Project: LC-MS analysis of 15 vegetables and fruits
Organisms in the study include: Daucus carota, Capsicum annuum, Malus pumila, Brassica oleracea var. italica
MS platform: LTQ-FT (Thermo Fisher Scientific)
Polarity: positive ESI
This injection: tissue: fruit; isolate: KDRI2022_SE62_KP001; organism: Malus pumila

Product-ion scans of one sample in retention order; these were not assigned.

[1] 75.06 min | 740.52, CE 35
599.48:100

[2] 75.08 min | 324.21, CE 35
268.16:100 212.08:3

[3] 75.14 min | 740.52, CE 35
599.50:100

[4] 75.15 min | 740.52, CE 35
600.51:33 599.53:100

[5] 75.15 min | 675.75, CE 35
659.01:34 658.41:28 657.60:100 645.62:21 640.19:14 638.99:30 629.12:25 618.14:16 615.38:17 594.98:33 585.77:52 585.14:14 545.41:29 533.22:15 518.85:15 515.65:23 485.34:14 469.10:30 461.93:18 455.09:19 438.86:21 435.44:23 387.40:24 383.36:25 338.99:14 293.05:28 260.48:28 227.00:19

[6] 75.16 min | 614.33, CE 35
597.48:73 596.87:64 596.27:54 592.19:64 578.45:50 569.38:71 568.74:45 556.43:37 555.79:47 539.47:75 514.28:41 485.35:41 474.63:100 453.17:38 451.48:49 434.36:64 426.34:54 402.34:49 398.14:85 393.10:49 368.20:78 365.20:34 352.30:41 340.51:47 334.13:41 305.19:38 278.32:50 270.71:33

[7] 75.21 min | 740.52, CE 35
599.52:100

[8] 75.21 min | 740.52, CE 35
600.49:33 599.51:100

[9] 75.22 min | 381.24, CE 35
364.38:6 363.26:100 346.46:8 335.26:4 328.45:2 323.27:4 321.16:4 308.34:2 293.26:2 291.24:4 290.48:2 267.33:2

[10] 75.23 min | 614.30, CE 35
596.55:100 595.53:66 594.84:32 578.18:81 576.15:29 572.25:41 568.68:33 567.62:35 554.76:26 553.63:50 552.26:41 547.28:31 543.09:49 539.45:41 510.69:45 507.84:33 485.58:27 470.36:43 460.41:25 439.40:33 410.23:30 399.50:41 380.95:47 364.26:88 307.38:33 295.08:25 270.34:26 223.04:26

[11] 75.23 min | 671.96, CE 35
656.83:39 654.63:46 652.78:28 639.37:53 637.12:32 635.45:36 612.33:39 606.37:35 605.04:25 601.27:26 599.30:29 591.48:46 567.27:100 555.48:31 539.39:40 529.16:28 508.93:45 483.78:40 482.15:26 467.46:29 457.74:29 443.45:29 427.41:30 411.36:27 379.01:47 355.19:26 311.27:31 225.21:29

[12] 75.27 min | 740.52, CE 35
600.52:36 599.49:100

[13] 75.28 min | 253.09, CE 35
253.13:21 239.23:30 238.59:4 237.14:5 236.09:35 226.13:23 225.06:5 218.11:21 211.05:5 208.28:8 206.18:15 200.22:5 198.01:12 194.12:7 180.12:10 175.99:6 171.99:4 166.97:9 161.97:7 152.94:11 151.96:82 150.92:100 129.88:8 129.07:6 123.79:5 104.91:8 103.96:4 102.96:9

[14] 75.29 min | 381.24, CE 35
371.87:2 364.29:5 363.20:100 346.22:6 329.18:2 323.32:4 321.23:3 309.02:2 293.14:3

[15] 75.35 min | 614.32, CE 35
605.12:12 596.59:31 595.93:100 578.46:14 577.45:22 568.63:27 567.82:13 542.15:10 540.38:10 535.47:10 531.29:13 515.02:17 511.58:25 498.36:14 494.44:16 484.43:12 478.32:21 454.45:10 451.24:10 442.50:13 421.94:10 413.69:12 395.34:10 361.30:16 349.27:14 307.54:9 295.85:17 211.06:20

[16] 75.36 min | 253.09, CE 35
253.32:24 245.13:9 239.03:18 236.05:50 225.98:14 218.07:13 214.11:5 212.01:3 211.21:3 208.19:5 206.08:4 197.96:5 196.06:4 195.08:8 186.05:5 183.08:6 176.00:7 172.04:9 168.11:3 166.79:9 161.66:4 151.99:95 150.95:100 142.97:5 141.91:4 129.93:6 128.99:11 122.85:12

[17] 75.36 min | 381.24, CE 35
364.30:8 363.30:100 362.60:7 346.28:6 323.13:4 321.11:4 293.15:4

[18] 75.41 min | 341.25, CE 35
325.25:100 307.30:4

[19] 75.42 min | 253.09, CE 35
253.19:36 245.38:8 239.11:31 235.98:28 226.19:24 225.38:5 224.01:4 218.12:5 212.05:7 210.04:6 208.10:6 200.00:7 198.16:10 197.28:5 195.01:7 193.99:4 188.09:4 180.12:6 176.04:11 171.92:7 168.03:4 161.95:6 153.04:6 152.01:90 150.88:100 130.00:12 128.86:19 80.77:5

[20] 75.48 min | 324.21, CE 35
268.15:100 212.12:3

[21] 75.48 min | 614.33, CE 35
597.40:100 596.54:53 595.65:47 586.39:59 578.38:48 574.63:25 570.46:33 568.11:41 554.54:23 542.37:33 532.38:26 523.10:37 500.29:34 496.87:29 473.06:38 459.61:27 442.20:46 425.75:71 407.35:23 402.69:33 395.98:53 381.27:24 379.06:23 368.01:37 352.25:81 346.37:26 294.58:36 250.25:27

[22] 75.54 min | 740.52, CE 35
599.47:100

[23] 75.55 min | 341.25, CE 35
325.19:100 307.32:4

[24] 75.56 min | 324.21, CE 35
268.15:100 211.97:4

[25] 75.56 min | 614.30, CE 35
604.73:75 597.35:37 596.58:100 595.48:64 582.68:33 581.39:44 578.26:44 572.86:38 567.31:23 553.32:45 542.46:24 535.65:52 526.34:41 509.12:26 501.68:43 494.51:23 491.30:25 468.46:26 446.47:28 441.89:26 438.28:24 426.15:68 409.74:45 366.14:33 358.41:26 351.31:27 262.16:31 223.21:27

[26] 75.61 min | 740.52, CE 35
599.57:100

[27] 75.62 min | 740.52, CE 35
600.62:26 599.51:100

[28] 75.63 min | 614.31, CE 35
605.50:46 604.84:71 599.30:63 597.19:78 596.18:74 595.30:30 584.03:24 578.28:26 571.75:32 570.13:29 555.05:99 552.32:24 551.13:23 547.48:33 520.07:26 471.22:41 468.57:64 432.17:31 426.45:100 418.21:52 395.38:32 393.50:90 384.19:38 357.16:23 349.46:64 334.27:27 307.36:36 297.23:33

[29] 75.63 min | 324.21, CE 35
268.17:100 212.15:3

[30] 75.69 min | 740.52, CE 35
599.49:100

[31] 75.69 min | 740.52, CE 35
600.59:33 599.50:100

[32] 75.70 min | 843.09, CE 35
834.33:19 827.01:70 824.12:46 812.31:23 811.26:100 806.69:15 775.68:61 773.97:36 772.03:49 754.33:24 749.21:42 736.21:65 697.39:20 682.56:24 662.12:96 652.19:40 617.48:16 590.83:53 583.57:16 573.35:24 523.98:15 517.32:34 511.43:22 487.31:38 481.31:19 451.34:24 445.21:16 443.32:18

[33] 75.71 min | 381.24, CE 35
364.11:3 363.24:100 323.26:4 321.26:4 308.22:4 293.16:3

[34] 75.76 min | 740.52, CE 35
600.55:30 599.52:100

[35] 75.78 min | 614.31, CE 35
597.11:30 596.08:70 587.02:20 578.76:21 578.05:26 573.10:22 570.19:19 569.06:17 565.19:28 555.77:47 554.35:32 524.43:35 523.61:100 473.78:35 468.55:23 466.67:17 448.52:17 440.50:17 397.12:24 393.47:18 387.41:22 352.38:21 347.47:28 294.36:29 288.06:35 281.18:33 267.28:24 257.94:22

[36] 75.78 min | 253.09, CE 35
253.09:41 245.12:8 239.12:26 238.27:8 237.01:13 236.14:29 235.47:15 226.88:5 226.19:19 225.11:6 224.11:5 218.03:14 212.26:6 208.19:8 206.11:11 198.09:7 180.13:6 176.10:9 172.11:8 170.04:5 161.99:4 154.06:5 153.00:10 152.02:90 150.97:100 129.96:13 129.02:10 102.92:7

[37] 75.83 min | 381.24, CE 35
363.24:100 335.21:2 321.08:3

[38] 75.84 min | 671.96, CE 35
655.13:20 654.31:19 653.27:62 642.29:19 635.55:75 613.76:22 609.53:24 605.45:27 586.70:49 583.31:19 581.05:19 567.25:92 557.82:23 541.09:27 506.72:44 499.25:100 497.09:45 485.44:30 463.30:25 431.46:24 427.06:25 409.32:21 365.20:21 351.13:18 343.97:38 327.58:30 280.98:22 220.99:25

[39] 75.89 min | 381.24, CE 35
364.26:3 363.25:100 323.24:3 321.23:3 308.43:3 293.13:2

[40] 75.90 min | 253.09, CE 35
253.40:13 240.05:7 239.05:40 236.14:65 235.49:13 225.98:18 225.08:9 218.14:11 212.07:10 210.14:6 198.17:6 196.93:7 196.08:11 195.12:12 194.09:7 182.98:10 176.04:23 172.07:21 170.08:5 162.02:10 152.00:100 150.99:83 145.90:6 129.96:12 128.84:18 123.02:7 109.01:7 103.94:5

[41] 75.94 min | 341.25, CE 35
325.20:100 307.28:4

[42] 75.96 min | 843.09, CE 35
831.37:37 824.17:73 811.18:83 798.79:33 792.83:100 767.16:9 741.57:13 738.45:58 728.28:11 727.18:24 726.33:13 653.39:7 569.23:6 565.62:18 557.19:17 553.95:51 490.48:38 483.34:29 469.19:4 465.21:14 449.19:36 443.56:23 410.33:32 345.28:43 312.85:13

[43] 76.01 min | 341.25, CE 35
325.25:100 307.23:4

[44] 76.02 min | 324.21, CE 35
268.12:100 212.04:3

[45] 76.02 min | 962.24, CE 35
952.11:100 926.46:10 916.77:28 874.02:25 872.91:23 863.34:7 825.16:19 790.58:64 755.56:30 697.31:14 657.73:33 520.07:9 511.35:14 453.32:7 443.15:20 399.75:35 397.46:52 381.58:10 369.37:22 349.28:19 339.25:50

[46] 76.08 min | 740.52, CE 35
599.51:100

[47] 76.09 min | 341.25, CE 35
325.22:100 307.31:4

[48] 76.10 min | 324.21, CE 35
268.12:100 212.05:3

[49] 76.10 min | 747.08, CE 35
729.66:34 728.71:60 723.79:55 711.09:70 707.18:27 675.95:43 669.03:23 659.60:100 655.52:44 648.09:77 623.50:27 572.53:20 564.93:35 562.35:23 557.40:32 555.27:24 546.85:20 536.77:31 507.61:25 499.19:23 477.58:21 397.29:24 387.45:33 386.24:22 377.27:22 315.12:29 283.14:31 255.32:31

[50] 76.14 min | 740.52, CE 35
599.50:100

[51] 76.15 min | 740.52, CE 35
600.54:27 599.52:100
